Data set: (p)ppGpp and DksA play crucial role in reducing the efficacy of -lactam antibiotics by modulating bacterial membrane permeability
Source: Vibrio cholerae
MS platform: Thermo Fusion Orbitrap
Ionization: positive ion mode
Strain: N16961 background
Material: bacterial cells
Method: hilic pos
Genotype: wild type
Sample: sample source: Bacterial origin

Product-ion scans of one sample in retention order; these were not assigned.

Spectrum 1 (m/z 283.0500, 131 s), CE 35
241.009	93,
178.795	93,
122.874	86,
107.995	100

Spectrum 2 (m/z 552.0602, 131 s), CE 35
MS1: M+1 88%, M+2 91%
340.050	27,
336.055	27,
287.045	47,
285.047	100,
283.051	39,
216.111	26,
179.041	41,
177.044	100,
90.061	29,
88.064	46,
81.962	28,
78.875	27,
71.037	41,
59.904	28

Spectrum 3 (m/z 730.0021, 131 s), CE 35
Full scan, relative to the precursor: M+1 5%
358.981	50,
356.984	56,
305.977	50,
303.980	78,
252.974	8,
250.977	22,
199.971	22,
197.974	49,
126.020	10,
109.977	8,
108.993	100,
93.964	8,
91.967	60,
55.990	7

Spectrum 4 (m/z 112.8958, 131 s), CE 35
112.896	100,
77.988	26,
64.999	26

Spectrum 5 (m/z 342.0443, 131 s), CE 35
152.191	83,
144.167	89,
140.910	86,
78.075	78,
77.108	94,
69.974	100,
57.001	91,
56.993	92

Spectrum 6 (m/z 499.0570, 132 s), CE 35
447.692	52,
179.872	44,
179.041	86,
177.044	100,
172.056	45,
93.930	41,
90.924	44,
88.064	77,
50.050	38

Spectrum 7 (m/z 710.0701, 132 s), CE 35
338.051	41,
336.055	29,
285.048	70,
283.052	100,
179.041	39,
177.044	75,
111.982	15,
88.064	32,
71.037	20,
62.039	14

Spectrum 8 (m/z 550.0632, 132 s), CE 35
404.021	74,
336.852	70,
259.865	70,
197.925	69,
177.044	100,
129.979	80,
82.044	78

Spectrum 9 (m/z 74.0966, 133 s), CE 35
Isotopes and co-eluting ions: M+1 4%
74.097	100,
59.210	2,
52.496	2

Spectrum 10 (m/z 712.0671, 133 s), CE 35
408.776	82,
357.658	66,
285.048	90,
261.895	79,
218.860	68,
179.041	70,
106.994	71,
88.064	100,
63.073	60,
62.046	57

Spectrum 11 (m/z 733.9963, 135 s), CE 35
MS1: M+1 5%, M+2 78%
514.284	17,
360.978	49,
358.981	54,
307.974	55,
305.978	63,
303.981	27,
252.974	36,
250.977	20,
199.970	48,
197.973	49,
126.020	17,
110.990	37,
108.993	100,
91.967	70

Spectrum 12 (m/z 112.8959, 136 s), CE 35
112.896	100,
105.766	13,
90.278	13,
78.334	13,
61.268	12,
58.721	13,
58.228	12,
52.785	15

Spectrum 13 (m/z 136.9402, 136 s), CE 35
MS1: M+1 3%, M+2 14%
119.036	100,
109.011	49,
95.086	48,
91.119	38,
81.070	88

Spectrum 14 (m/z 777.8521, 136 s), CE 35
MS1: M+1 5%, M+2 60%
740.237	23,
563.661	19,
404.833	29,
402.836	92,
400.840	39,
349.833	55,
347.837	58,
337.967	19,
243.826	41,
241.829	100,
239.832	53,
190.823	22,
188.826	100,
186.829	81

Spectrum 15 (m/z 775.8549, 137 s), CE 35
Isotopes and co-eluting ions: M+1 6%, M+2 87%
734.104	13,
402.837	33,
400.840	46,
349.834	27,
347.836	50,
345.839	15,
294.833	24,
243.826	25,
241.830	87,
239.832	60,
188.826	80,
186.829	100,
151.006	14,
112.896	16

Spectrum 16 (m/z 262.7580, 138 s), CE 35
227.825	4,
154.882	4,
114.893	50,
112.896	100,
59.049	11

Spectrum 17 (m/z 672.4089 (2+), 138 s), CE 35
1212.111	10,
696.951	10,
468.030	11,
327.202	11,
249.293	10,
239.150	10,
177.113	11,
159.031	12,
155.070	10,
137.071	9,
133.086	54,
131.213	10,
89.060	100,
87.044	32

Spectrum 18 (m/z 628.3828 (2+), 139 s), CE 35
843.739	16,
611.860	27,
611.360	37,
522.043	18,
411.229	15,
258.196	14,
246.063	17,
177.113	23,
173.535	29,
133.087	78,
132.975	14,
89.060	100,
87.044	28,
52.480	14

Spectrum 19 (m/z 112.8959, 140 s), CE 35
112.896	100,
101.981	13,
78.887	11,
62.083	14

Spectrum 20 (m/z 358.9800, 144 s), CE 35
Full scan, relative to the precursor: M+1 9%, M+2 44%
358.981	76,
308.855	10,
292.248	12,
229.973	20,
133.978	10,
121.835	12,
117.854	10,
116.053	100,
112.896	11,
100.037	10,
95.975	12,
88.022	60,
59.991	12

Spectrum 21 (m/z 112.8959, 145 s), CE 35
112.896	100,
95.061	10,
84.081	12,
73.924	13,
70.065	16

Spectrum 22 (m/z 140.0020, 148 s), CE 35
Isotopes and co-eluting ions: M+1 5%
135.229	36,
115.296	41,
83.484	33,
82.589	34,
69.202	36,
69.034	100,
56.602	40

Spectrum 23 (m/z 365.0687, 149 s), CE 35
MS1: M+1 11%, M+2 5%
365.070	36,
191.078	15,
112.896	100,
78.106	14

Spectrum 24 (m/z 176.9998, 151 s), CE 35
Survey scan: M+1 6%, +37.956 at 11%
148.116	16,
136.062	100,
75.901	17,
64.891	18,
59.901	15

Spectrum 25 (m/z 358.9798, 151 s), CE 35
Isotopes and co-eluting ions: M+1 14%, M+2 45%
358.980	54,
302.152	8,
271.107	8,
250.203	7,
242.054	7,
229.973	17,
227.133	8,
190.046	8,
149.980	7,
116.053	100,
114.893	23,
88.022	52,
84.894	8,
59.991	9

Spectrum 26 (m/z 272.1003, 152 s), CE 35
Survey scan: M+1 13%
137.046	3,
136.062	100,
58.065	1

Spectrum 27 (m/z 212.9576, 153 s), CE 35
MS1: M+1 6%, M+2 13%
173.535	100,
146.354	57,
113.742	47,
96.289	49,
58.065	90,
57.768	54,
54.363	41,
52.498	42

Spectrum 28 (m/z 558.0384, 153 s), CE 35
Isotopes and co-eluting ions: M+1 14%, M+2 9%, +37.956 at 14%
504.755	9,
402.023	10,
364.067	100,
342.072	8,
150.007	7,
149.995	7,
149.975	7,
149.965	7,
114.893	11,
112.896	31

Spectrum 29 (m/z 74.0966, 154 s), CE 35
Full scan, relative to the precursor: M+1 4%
74.097	100,
59.874	2,
59.346	2,
57.424	2

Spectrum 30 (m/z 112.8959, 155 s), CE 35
112.896	100,
83.426	11,
76.490	13,
66.490	10,
56.848	15,
52.362	12

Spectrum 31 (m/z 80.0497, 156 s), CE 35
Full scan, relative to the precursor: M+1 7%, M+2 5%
80.050	100,
53.039	6

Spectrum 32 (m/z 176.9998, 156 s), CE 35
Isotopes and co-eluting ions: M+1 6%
159.447	46,
136.548	44,
136.062	100,
109.601	46,
99.743	51,
96.462	55,
89.261	46,
77.955	45,
57.293	48,
54.115	50,
53.781	43,
50.427	50

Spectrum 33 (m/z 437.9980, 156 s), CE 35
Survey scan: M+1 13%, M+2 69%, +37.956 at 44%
402.024	35,
364.067	33,
246.136	7,
200.897	7,
112.896	100,
68.898	5,
55.043	7

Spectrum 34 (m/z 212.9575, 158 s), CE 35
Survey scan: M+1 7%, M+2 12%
212.958	81,
198.042	62,
152.882	64,
90.115	76,
58.065	100

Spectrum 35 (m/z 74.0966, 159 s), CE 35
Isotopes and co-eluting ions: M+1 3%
74.097	100,
61.726	2,
56.564	2,
50.681	2,
50.439	2

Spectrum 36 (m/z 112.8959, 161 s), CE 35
112.896	100,
94.970	18,
86.014	13,
61.944	15

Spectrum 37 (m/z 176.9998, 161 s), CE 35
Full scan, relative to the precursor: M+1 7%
173.546	100,
159.196	35,
98.943	35,
64.510	30,
63.420	34,
62.516	33,
51.169	36

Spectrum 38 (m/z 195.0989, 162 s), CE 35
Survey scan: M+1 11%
155.719	1,
137.367	2,
117.530	1,
113.468	1,
98.439	1,
87.455	1,
64.832	1,
59.061	100,
51.253	1,
50.486	1

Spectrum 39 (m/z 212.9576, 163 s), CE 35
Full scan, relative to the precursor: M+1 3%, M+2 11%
173.535	100,
103.977	36,
83.529	36,
69.385	41,
62.437	36,
53.179	36

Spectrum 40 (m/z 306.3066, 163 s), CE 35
306.308	100,
219.175	74,
134.117	35,
112.896	71,
102.052	33,
58.065	39,
51.970	31

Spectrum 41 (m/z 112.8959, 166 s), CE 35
112.896	100,
107.980	12,
61.984	12,
59.930	12

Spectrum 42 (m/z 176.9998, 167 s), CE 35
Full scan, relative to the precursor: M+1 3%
153.960	58,
136.062	100,
121.135	58,
82.984	52,
81.999	54

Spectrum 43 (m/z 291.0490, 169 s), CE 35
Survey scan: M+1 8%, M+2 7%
193.790	33,
184.126	43,
175.002	76,
151.134	34,
57.034	100

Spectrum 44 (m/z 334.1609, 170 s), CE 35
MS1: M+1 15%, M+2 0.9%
112.896	16,
59.061	100

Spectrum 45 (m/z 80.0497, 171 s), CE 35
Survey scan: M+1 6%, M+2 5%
80.050	100,
53.039	7

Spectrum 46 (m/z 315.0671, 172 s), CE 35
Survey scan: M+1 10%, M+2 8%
315.067	100,
205.791	11,
186.892	10,
185.184	10,
174.003	11,
152.803	9,
50.046	10

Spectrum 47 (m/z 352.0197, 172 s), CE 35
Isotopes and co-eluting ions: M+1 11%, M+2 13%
352.021	100,
278.802	3,
163.044	3,
94.930	3,
79.074	3,
64.033	3,
64.031	3

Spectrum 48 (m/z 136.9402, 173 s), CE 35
119.036	100,
110.035	92,
94.040	48,
82.040	39,
81.070	29,
55.029	43

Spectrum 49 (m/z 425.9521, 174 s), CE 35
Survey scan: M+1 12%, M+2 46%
397.450	4,
352.021	100,
338.336	4,
226.994	3,
214.227	4,
183.872	3,
114.894	4,
112.896	10,
111.894	3,
60.092	4

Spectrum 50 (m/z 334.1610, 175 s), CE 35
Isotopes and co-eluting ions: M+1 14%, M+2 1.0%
112.896	10,
59.061	100

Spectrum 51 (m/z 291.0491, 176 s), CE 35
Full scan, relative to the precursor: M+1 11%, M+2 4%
251.019	33,
242.822	32,
214.109	37,
175.002	100,
167.146	36,
150.010	43,
150.001	36,
149.990	44,
144.852	29,
114.893	42,
112.014	30,
57.034	55

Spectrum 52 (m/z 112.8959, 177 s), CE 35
112.896	100,
95.024	38,
70.065	18,
69.045	13,
55.005	14,
50.028	13

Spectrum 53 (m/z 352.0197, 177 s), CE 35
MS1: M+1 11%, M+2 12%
352.020	100,
308.802	8,
282.089	8,
143.161	7,
95.910	8

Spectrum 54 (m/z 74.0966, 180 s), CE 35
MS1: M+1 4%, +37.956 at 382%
74.097	100,
74.060	6

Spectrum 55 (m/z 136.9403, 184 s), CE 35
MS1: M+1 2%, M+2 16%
119.036	80,
109.984	36,
98.066	38,
94.040	47,
93.011	40,
81.070	100

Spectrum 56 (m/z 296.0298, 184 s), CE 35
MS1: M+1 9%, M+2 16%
296.031	100,
128.153	49,
95.914	44,
51.989	49

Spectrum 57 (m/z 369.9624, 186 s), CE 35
267.088	11,
259.284	23,
258.280	100,
142.852	13,
136.147	10,
91.935	11

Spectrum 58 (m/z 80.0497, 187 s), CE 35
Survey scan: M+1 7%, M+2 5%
80.050	100,
53.039	7

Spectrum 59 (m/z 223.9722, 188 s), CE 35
113.054	12,
113.048	3,
112.051	100,
95.024	4,
69.045	1

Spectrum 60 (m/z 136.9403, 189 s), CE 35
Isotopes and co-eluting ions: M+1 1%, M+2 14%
119.036	100,
110.035	55,
95.086	54,
81.070	90,
74.919	40,
52.023	39

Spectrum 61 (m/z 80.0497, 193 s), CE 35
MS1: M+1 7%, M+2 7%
80.050	100,
53.039	8

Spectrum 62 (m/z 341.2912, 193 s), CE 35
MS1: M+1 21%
299.738	11,
289.192	12,
280.697	12,
272.864	11,
271.923	13,
268.207	78,
230.248	100,
207.917	14,
180.096	13,
132.877	12,
114.893	38,
112.896	18,
56.934	12,
53.048	10

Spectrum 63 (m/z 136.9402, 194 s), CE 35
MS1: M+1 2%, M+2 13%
119.035	100,
110.035	39,
95.086	40,
92.025	43,
81.070	98,
59.072	39

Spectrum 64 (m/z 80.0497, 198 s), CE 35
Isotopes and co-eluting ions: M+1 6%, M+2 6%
80.050	100,
53.039	7

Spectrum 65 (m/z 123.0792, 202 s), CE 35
96.045	35,
82.053	35,
80.050	100,
73.925	11

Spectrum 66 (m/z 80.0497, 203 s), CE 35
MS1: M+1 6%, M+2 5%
80.050	100,
53.039	8

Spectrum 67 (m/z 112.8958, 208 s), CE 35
112.896	100,
104.059	12,
95.024	17,
84.081	16,
74.070	12,
56.037	12

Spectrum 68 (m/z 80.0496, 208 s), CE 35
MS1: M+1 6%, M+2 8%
80.050	100,
53.039	7

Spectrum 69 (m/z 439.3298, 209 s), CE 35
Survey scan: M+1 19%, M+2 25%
307.045	3,
203.185	1,
202.181	100,
114.893	1,
112.896	1,
102.092	15,
62.060	5

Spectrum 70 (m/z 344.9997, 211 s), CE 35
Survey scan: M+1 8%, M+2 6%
345.001	77,
340.504	23,
243.691	22,
175.647	22,
131.675	22,
127.333	20,
123.499	23,
112.896	100,
76.675	19

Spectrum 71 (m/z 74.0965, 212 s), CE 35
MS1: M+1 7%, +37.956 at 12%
74.097	100,
57.704	2

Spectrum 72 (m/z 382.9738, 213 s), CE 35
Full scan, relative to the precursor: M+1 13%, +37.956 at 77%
307.044	6,
274.896	5,
114.893	100,
112.896	11

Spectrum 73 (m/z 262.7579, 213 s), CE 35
114.893	49,
112.896	100,
95.933	8,
59.049	20

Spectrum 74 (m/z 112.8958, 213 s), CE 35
112.896	100,
105.937	18,
95.114	18,
84.081	21

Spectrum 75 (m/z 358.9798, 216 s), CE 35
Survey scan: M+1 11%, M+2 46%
358.981	47,
229.974	18,
154.857	9,
149.995	9,
149.974	7,
148.911	8,
137.940	7,
116.053	100,
92.043	7,
88.022	46,
87.924	8,
84.892	7,
73.025	9

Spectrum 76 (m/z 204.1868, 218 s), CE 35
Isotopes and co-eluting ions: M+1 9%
204.186	100,
193.896	34,
103.095	62,
102.092	42,
69.089	36,
68.923	34,
56.974	35,
56.949	41

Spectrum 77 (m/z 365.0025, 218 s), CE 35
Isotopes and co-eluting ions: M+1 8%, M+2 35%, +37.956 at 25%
352.225	22,
336.027	22,
318.697	21,
307.045	96,
123.137	25,
96.922	100

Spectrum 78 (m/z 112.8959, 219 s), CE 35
112.896	100,
106.397	17,
95.025	18,
85.755	18,
73.600	16,
68.410	14,
59.357	14,
56.765	19,
55.281	15,
52.268	17,
52.254	16,
51.785	15,
50.831	14,
50.241	13

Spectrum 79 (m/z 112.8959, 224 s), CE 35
112.896	100,
73.907	14,
52.064	12

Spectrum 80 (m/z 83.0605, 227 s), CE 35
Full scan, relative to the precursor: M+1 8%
83.061	100,
76.155	46,
72.835	46,
69.930	57,
61.997	44,
54.683	49,
52.330	39,
50.444	47

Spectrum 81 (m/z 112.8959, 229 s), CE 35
112.896	100,
103.009	13,
98.119	13,
65.019	14

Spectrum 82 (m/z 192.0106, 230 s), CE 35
173.595	88,
169.780	81,
123.175	79,
91.054	100,
86.673	81,
82.558	68,
75.596	66,
62.266	81,
59.368	78,
56.875	67

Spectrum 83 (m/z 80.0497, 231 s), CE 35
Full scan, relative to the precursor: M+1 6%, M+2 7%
80.050	100,
53.039	7

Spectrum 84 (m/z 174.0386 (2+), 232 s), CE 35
313.270	26,
228.751	26,
209.357	25,
174.039	100,
158.716	24,
156.174	27,
151.257	30,
132.743	25,
132.081	42,
101.240	26,
100.076	63,
88.200	28,
71.058	29,
52.464	23

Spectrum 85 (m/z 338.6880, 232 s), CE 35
145.113	11,
116.891	16,
114.894	100,
112.896	97,
73.048	10,
70.955	10

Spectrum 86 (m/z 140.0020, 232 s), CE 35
92.911	100,
56.946	80,
52.923	77

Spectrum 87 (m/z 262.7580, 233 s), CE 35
218.116	5,
205.969	5,
191.902	5,
179.010	5,
114.894	59,
112.896	100,
59.049	14

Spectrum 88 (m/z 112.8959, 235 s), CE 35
112.896	100,
108.885	16

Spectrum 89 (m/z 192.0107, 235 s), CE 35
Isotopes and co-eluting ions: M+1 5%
180.087	53,
146.824	52,
146.083	50,
110.864	54,
93.912	50,
91.054	100

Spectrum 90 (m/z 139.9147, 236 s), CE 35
74.102	50,
72.966	48,
69.034	100

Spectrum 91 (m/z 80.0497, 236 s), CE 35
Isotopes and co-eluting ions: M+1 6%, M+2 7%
80.050	100,
53.039	8
